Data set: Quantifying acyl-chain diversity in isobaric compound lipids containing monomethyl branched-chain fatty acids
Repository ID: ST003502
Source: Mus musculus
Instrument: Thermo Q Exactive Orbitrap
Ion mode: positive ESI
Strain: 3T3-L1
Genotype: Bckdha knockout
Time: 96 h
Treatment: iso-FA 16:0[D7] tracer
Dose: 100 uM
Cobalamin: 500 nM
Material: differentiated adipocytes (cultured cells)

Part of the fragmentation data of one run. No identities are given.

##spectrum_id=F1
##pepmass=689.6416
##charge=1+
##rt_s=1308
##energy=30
m/z	Int.
580.3638	0.605
380.2828	0.583
213.0296	0.455
102.9136	0.484
92.0095	1.000
64.0705	0.458
//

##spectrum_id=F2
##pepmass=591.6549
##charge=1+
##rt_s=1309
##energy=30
m/z	Int.
591.6529	1.000
553.9080	0.035
360.7000	0.041
191.8586	0.034
174.0138	0.038
168.9292	0.041
92.0086	0.123
71.9594	0.029
56.0005	0.032
//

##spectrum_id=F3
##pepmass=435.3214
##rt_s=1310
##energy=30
m/z	Int.
295.7466	0.871
262.2185	1.000
165.1237	0.843
71.0854	0.883
//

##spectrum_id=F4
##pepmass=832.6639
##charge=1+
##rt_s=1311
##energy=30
m/z	Int.
832.6621	1.000
547.0756	0.147
508.9908	0.141
289.1395	0.124
262.2822	0.119
144.0327	0.156
120.8948	0.137
102.9799	0.136
102.1276	0.272
92.0079	0.120
//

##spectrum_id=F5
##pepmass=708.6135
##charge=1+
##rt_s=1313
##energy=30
m/z	Int.
244.8852	0.308
157.2022	0.313
143.8445	0.396
120.9593	0.277
92.0073	1.000
88.9220	0.293
88.1117	0.720
56.0842	0.240
//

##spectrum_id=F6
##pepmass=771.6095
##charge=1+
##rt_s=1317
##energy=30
m/z	Int.
771.6147	1.000
706.5412	0.270
673.0726	0.242
515.3675	0.375
282.1989	0.248
272.8328	0.217
143.9378	0.233
95.0852	0.219
92.0131	0.255
92.0074	0.480
//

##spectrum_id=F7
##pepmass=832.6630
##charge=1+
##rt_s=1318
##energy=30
m/z	Int.
832.6521	1.000
740.5742	0.263
184.0716	0.287
120.8739	0.244
110.0752	0.229
109.1020	0.194
92.0119	0.326
92.0066	0.365
//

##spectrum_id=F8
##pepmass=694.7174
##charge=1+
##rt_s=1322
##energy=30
m/z	Int.
310.3091	0.027
102.1275	1.000
60.0809	0.034
//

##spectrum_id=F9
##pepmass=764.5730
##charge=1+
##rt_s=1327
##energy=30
m/z	Int.
643.4346	0.041
572.1849	0.042
298.1049	0.038
102.1274	1.000
92.0114	0.108
88.1118	0.042
88.0737	0.030
87.9671	0.031
65.0737	0.027
60.0808	0.046
//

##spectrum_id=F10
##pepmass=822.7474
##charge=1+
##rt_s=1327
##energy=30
m/z	Int.
651.0053	0.029
549.4875	0.028
504.0457	0.030
291.3505	0.027
184.0728	1.000
125.0005	0.025
104.0991	0.024
92.0082	0.086
86.0961	0.098
57.0700	0.025
//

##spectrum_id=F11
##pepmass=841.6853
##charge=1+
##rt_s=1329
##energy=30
m/z	Int.
841.6745	0.380
670.8249	0.202
526.2477	0.209
368.8753	0.197
184.0721	1.000
92.0097	0.210
83.0853	0.172
60.9873	0.150
//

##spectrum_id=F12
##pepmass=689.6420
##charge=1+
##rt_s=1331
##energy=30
m/z	Int.
647.9310	0.596
535.2773	0.466
528.5016	1.000
493.4240	0.792
446.4206	0.759
445.2971	0.535
297.3497	0.519
92.0079	0.902
81.0698	0.692
57.0702	0.803
//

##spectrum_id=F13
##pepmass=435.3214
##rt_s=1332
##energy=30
m/z	Int.
291.5513	0.882
167.2899	0.906
120.4576	0.952
110.5920	1.000
92.6718	0.950
84.3856	0.810
84.3110	0.973
69.1215	0.853
68.0068	0.872
56.0084	0.861
//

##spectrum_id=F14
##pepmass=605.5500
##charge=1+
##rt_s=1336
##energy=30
m/z	Int.
605.5450	0.826
223.9756	0.484
95.0852	1.000
92.0085	0.826
83.0854	0.621
71.0852	0.398
69.0700	0.528
62.9029	0.407
//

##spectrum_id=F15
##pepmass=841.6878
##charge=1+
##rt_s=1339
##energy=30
m/z	Int.
841.6861	1.000
642.6146	0.295
443.1885	0.285
441.1106	0.265
247.9667	0.269
184.0743	0.401
92.0087	0.656
//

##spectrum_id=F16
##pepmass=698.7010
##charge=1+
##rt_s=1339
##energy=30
m/z	Int.
333.9951	0.927
266.0732	0.886
214.9422	1.000
157.8801	0.913
106.0143	0.942
78.1039	0.810
66.9208	0.819
//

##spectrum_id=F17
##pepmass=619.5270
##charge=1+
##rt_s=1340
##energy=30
m/z	Int.
619.5311	1.000
400.0042	0.204
343.4147	0.229
341.9560	0.218
187.8695	0.191
125.0314	0.185
92.0119	0.442
92.0057	0.387
//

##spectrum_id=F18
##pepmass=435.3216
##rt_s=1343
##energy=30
m/z	Int.
266.9815	0.808
187.0130	1.000
103.0308	0.688
74.9470	0.687
73.1029	0.608
65.9778	0.720
//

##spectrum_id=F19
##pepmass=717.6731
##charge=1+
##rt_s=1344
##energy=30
m/z	Int.
509.1237	0.688
308.4664	0.554
190.5101	0.581
136.4493	0.530
135.4094	0.590
129.5778	0.542
95.0853	0.617
92.0086	1.000
82.8215	0.612
57.7446	0.524
//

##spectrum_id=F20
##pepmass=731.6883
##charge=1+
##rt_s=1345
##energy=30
m/z	Int.
280.8815	0.095
210.9193	0.092
210.0155	0.091
143.0282	0.094
77.1041	0.087
60.0808	1.000
//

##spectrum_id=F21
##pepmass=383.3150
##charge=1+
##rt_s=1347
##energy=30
m/z	Int.
383.3205	0.763
329.3800	0.570
310.9807	0.537
109.1005	0.609
95.0856	0.979
92.0095	0.575
85.1010	1.000
71.0854	0.613
71.0490	0.643
57.0699	0.981
//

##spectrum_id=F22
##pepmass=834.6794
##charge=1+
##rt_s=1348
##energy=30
m/z	Int.
834.6716	1.000
563.4646	0.125
323.9026	0.070
92.0132	0.127
92.0073	0.196
81.0695	0.081
//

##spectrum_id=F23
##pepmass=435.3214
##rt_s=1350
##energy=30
m/z	Int.
247.4600	1.000
195.6230	0.892
160.6330	0.891
155.6711	0.856
109.2035	0.874
97.4418	0.991
60.7671	0.770
51.8001	0.686
//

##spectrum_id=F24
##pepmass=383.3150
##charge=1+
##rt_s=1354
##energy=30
m/z	Int.
383.3174	0.676
109.1008	0.287
95.0856	0.376
85.1013	0.281
83.0852	0.248
81.0699	0.234
71.0854	0.416
71.0490	1.000
69.0700	0.234
57.0702	0.646
//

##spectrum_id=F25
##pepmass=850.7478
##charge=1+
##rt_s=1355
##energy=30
m/z	Int.
850.7390	1.000
457.7735	0.363
451.4548	0.288
382.9990	0.336
338.8165	0.300
237.2177	0.348
150.8583	0.278
123.1177	0.282
95.0853	0.371
92.0094	0.791
//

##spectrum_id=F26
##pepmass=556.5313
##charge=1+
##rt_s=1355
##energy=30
m/z	Int.
556.5322	0.812
322.7119	0.374
311.3441	0.372
109.1009	0.342
95.0853	0.555
92.0108	1.000
83.0852	0.546
81.0695	0.332
69.0698	0.630
67.0541	0.449
//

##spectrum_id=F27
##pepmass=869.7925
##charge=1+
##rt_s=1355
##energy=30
m/z	Int.
687.4565	0.457
598.5374	0.526
589.4846	0.525
556.5312	1.000
506.3985	0.523
450.4817	0.440
103.1155	0.407
103.0568	0.394
95.0853	0.412
92.0095	0.503
//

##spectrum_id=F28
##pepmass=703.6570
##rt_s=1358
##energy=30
m/z	Int.
589.8111	0.324
584.5634	0.682
423.3452	1.000
404.3755	0.863
103.0538	0.299
95.0857	0.338
92.0122	0.546
85.1007	0.304
85.0648	0.521
81.0698	0.460
//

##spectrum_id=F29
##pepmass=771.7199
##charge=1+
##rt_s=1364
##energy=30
m/z	Int.
486.7973	0.966
479.7222	1.000
456.2862	0.877
328.9751	0.883
163.8830	0.716
92.0112	0.824
67.0352	0.616
56.9337	0.736
//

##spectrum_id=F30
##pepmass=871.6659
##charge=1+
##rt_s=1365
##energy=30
m/z	Int.
756.3998	0.966
651.9532	0.834
576.2731	0.943
502.3063	0.942
148.0016	0.844
92.0099	1.000
64.0878	0.660
//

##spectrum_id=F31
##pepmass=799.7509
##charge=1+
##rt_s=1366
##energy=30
m/z	Int.
531.9457	0.072
451.3176	0.073
283.0389	0.082
125.0913	0.086
92.0095	0.089
74.0963	1.000
//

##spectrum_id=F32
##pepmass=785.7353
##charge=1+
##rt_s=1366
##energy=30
m/z	Int.
656.2668	0.138
336.3891	0.144
92.0098	0.474
60.0809	1.000
57.0402	0.090
//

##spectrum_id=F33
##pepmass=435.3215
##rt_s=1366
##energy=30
m/z	Int.
344.3248	0.877
173.9768	0.808
99.9290	0.840
97.0651	0.872
92.0104	1.000
70.0863	0.734
54.9751	0.886
//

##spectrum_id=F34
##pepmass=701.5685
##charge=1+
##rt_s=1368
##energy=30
m/z	Int.
701.5770	1.000
694.6595	0.712
688.5188	0.517
640.6873	0.553
100.9601	0.427
99.8851	0.447
92.0119	0.757
92.0059	0.961
58.9199	0.394
//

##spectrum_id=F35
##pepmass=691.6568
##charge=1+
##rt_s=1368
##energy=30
m/z	Int.
573.9307	0.360
495.4397	0.668
474.4480	0.489
446.4235	0.925
418.3930	0.634
411.3474	0.567
127.1128	0.438
95.0856	0.639
71.0855	0.363
57.0702	1.000
//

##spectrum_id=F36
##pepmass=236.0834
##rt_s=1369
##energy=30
m/z	Int.
236.0821	1.000
173.9020	0.067
121.7882	0.064
103.3482	0.060
72.3647	0.052
56.5727	0.055
52.1684	0.050
//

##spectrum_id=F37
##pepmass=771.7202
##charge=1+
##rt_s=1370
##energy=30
m/z	Int.
344.2636	0.387
258.8441	0.331
130.1475	0.327
121.8388	0.344
92.0103	1.000
71.9374	0.317
61.9774	0.292
//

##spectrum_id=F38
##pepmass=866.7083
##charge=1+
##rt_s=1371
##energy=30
m/z	Int.
547.4680	0.436
465.3564	0.530
121.1005	0.485
109.1009	1.000
97.1011	0.603
95.0852	0.358
92.0078	0.788
83.0855	0.445
81.0698	0.452
67.0542	0.519
//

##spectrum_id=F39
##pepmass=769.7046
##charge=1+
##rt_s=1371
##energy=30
m/z	Int.
573.4834	0.555
526.4891	0.498
498.4483	0.599
491.4096	0.877
472.4366	0.709
95.0853	0.745
92.0115	1.000
83.0856	0.550
81.0698	0.694
67.0542	0.499
//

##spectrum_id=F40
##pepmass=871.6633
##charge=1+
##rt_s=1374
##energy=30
m/z	Int.
655.8764	0.454
459.3420	0.621
300.1657	0.432
214.9280	0.454
92.0067	1.000
//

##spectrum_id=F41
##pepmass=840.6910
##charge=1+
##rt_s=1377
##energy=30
m/z	Int.
521.4485	0.722
465.3480	0.578
121.1010	0.592
109.1009	0.742
97.1005	0.592
95.0856	1.000
92.0069	0.828
88.1117	0.594
69.0697	0.751
67.0541	0.817
//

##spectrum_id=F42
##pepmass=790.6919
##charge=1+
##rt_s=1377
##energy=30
m/z	Int.
605.8766	0.599
354.2191	0.611
238.0138	0.735
123.8978	0.578
92.0106	1.000
//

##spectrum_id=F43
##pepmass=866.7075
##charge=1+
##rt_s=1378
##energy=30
m/z	Int.
469.1031	0.717
265.0391	0.723
135.1167	0.690
109.1008	1.000
95.0856	0.945
93.0695	0.719
83.0854	0.882
81.0695	0.872
69.0695	0.914
67.0541	0.996
//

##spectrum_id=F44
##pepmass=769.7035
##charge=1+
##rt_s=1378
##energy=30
m/z	Int.
526.4792	0.495
519.4373	1.000
498.4558	0.865
135.1167	0.526
121.1007	0.862
97.1006	0.412
95.0849	0.587
83.0855	0.674
81.0697	0.915
69.0697	0.479
//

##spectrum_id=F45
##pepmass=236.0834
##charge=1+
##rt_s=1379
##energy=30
m/z	Int.
236.0831	1.000
217.7631	0.059
174.1457	0.064
92.0115	0.070
59.9388	0.053
59.9358	0.055
//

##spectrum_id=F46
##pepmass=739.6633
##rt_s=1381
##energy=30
m/z	Int.
722.2276	0.273
486.4716	0.278
467.6680	0.264
463.5168	0.265
305.3255	0.246
215.0070	0.260
209.2382	0.264
92.0099	1.000
72.8784	0.218
//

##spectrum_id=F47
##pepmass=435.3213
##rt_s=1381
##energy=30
m/z	Int.
430.2266	0.924
385.9402	0.947
233.9348	1.000
215.0141	0.980
177.9942	0.907
118.8774	0.782
83.0687	0.834
//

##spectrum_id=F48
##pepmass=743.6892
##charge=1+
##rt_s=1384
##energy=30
m/z	Int.
643.5272	0.917
556.5309	1.000
359.1734	0.802
83.0852	0.996
82.8750	0.763
81.0695	0.749
52.0435	0.599
//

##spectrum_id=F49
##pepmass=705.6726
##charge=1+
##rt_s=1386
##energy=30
m/z	Int.
696.2999	0.473
474.4532	0.588
432.4059	0.883
425.3630	0.661
193.0625	0.407
127.0968	0.379
95.0852	0.758
92.0106	1.000
71.0854	0.785
57.0698	0.445
//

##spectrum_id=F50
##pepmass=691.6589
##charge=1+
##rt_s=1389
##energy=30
m/z	Int.
586.5771	0.631
411.3445	0.818
390.3602	1.000
255.8683	0.362
218.1962	0.334
95.0853	0.547
85.1013	0.321
71.0855	0.312
71.0488	0.603
57.0701	0.410
//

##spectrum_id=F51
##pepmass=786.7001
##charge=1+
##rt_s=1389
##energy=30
m/z	Int.
92.0066	0.021
88.1118	1.000
//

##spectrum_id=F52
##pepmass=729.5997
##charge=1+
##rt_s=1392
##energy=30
m/z	Int.
729.5919	1.000
720.5903	0.332
616.0166	0.298
281.0377	0.300
204.0679	0.309
92.0110	0.616
92.0056	0.384
67.9761	0.234
57.0694	0.254
//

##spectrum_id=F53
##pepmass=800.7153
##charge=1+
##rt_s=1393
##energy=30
m/z	Int.
102.1275	1.000
92.0115	0.036
60.0808	0.032
//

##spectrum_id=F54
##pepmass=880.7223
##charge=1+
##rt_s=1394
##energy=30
m/z	Int.
336.1852	0.583
295.2698	0.531
215.0695	0.502
92.0123	1.000
92.0067	0.741
74.9555	0.415
//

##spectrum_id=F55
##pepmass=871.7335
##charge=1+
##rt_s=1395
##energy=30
m/z	Int.
871.7264	1.000
751.7166	0.389
698.0144	0.360
416.3137	0.324
284.2404	0.332
274.8394	0.325
95.0852	0.383
92.0117	0.554
92.0061	0.450
74.0961	0.335
//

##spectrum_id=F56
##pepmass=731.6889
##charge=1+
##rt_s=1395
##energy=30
m/z	Int.
482.7495	0.794
295.3174	0.775
92.0098	1.000
60.0564	0.662
//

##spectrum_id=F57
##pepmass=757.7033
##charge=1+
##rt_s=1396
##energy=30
m/z	Int.
757.7021	1.000
556.5374	0.259
514.4801	0.250
508.9275	0.238
494.4196	0.336
378.9991	0.262
121.1011	0.241
92.0123	0.504
92.0062	0.483
83.0848	0.289
//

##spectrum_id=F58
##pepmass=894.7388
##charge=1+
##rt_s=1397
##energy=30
m/z	Int.
836.1205	0.380
465.3556	0.341
121.1012	0.610
112.0847	0.325
109.1013	1.000
97.1010	0.475
95.0854	0.768
92.0095	0.352
81.0695	0.458
67.0541	0.794
//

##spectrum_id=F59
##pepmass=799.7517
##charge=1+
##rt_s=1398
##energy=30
m/z	Int.
649.8981	0.541
507.2099	0.407
105.0693	0.433
92.0593	0.480
92.0123	1.000
92.0064	0.756
85.0172	0.360
61.9790	0.342
//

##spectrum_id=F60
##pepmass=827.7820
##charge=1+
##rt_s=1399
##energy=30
m/z	Int.
732.2337	0.040
603.1602	0.036
173.7909	0.036
112.0335	0.033
92.0078	0.128
74.0962	1.000
//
